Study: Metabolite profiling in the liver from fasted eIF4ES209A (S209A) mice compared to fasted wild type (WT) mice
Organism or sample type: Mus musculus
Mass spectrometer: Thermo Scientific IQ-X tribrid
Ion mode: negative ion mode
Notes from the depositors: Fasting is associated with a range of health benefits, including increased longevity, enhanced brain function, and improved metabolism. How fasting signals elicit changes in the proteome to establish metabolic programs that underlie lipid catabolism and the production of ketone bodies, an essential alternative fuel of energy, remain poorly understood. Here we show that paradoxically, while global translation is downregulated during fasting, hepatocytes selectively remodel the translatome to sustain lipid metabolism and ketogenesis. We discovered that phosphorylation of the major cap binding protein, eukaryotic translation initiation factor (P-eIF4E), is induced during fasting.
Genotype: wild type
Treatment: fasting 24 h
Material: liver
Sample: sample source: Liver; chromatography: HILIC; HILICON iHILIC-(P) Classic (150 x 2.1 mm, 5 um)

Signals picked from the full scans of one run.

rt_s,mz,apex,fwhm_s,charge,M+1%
822,416.842,1.5e4,11,-,-
822,538.702,1.4e4,14,-,-
822,203.908,1.4e4,14,-,-
822,288.896,1.4e4,16,-,-
822,309.873,1.4e4,11,-,-
822,180.932,1.4e4,16,-,-
822,548.746,1.4e4,14,-,-
822,309.894,1.3e4,13,-,-
822,253.906,1.3e4,13,-,-
822,846.552,1.3e4,14,-,-
822,220.877,1.3e4,10,-,-
822,447.806,1.3e4,11,-,-
822,442.782,1.2e4,16,-,-
822,830.578,1.2e4,14,-,-
822,268.924,1.2e4,11,-,-
822,572.726,1.2e4,13,-,-
822,220.875,1.2e4,10,-,-
822,171.960,1.1e4,14,-,-
822,464.821,1.1e4,13,-,-
822,166.936,1.1e4,18,-,-
822,480.795,1.0e4,14,-,-
822,676.692,1.0e4,11,-,-
822,408.855,1.0e4,13,-,-
822,287.873,9.7e3,14,-,-
822,312.876,9.5e3,13,-,-
822,490.781,9.2e3,13,-,-
822,594.746,9.1e3,11,-,-
822,198.963,9.0e3,16,-,-
822,686.658,8.7e3,16,-,-
822,529.752,8.6e3,10,-,-
822,546.767,8.5e3,11,-,-
822,538.780,8.5e3,8,-,-
823,188.939,1.5e5,14,-,-
823,204.971,2.2e4,14,-,-
823,147.963,1.9e4,18,-,-
823,106.986,8.9e3,16,-,-
823,138.936,8.9e3,10,-,-
825,99.006,3.4e4,23,-,-
825,96.988,3.1e4,18,-,-
825,81.991,1.3e4,26,-,-
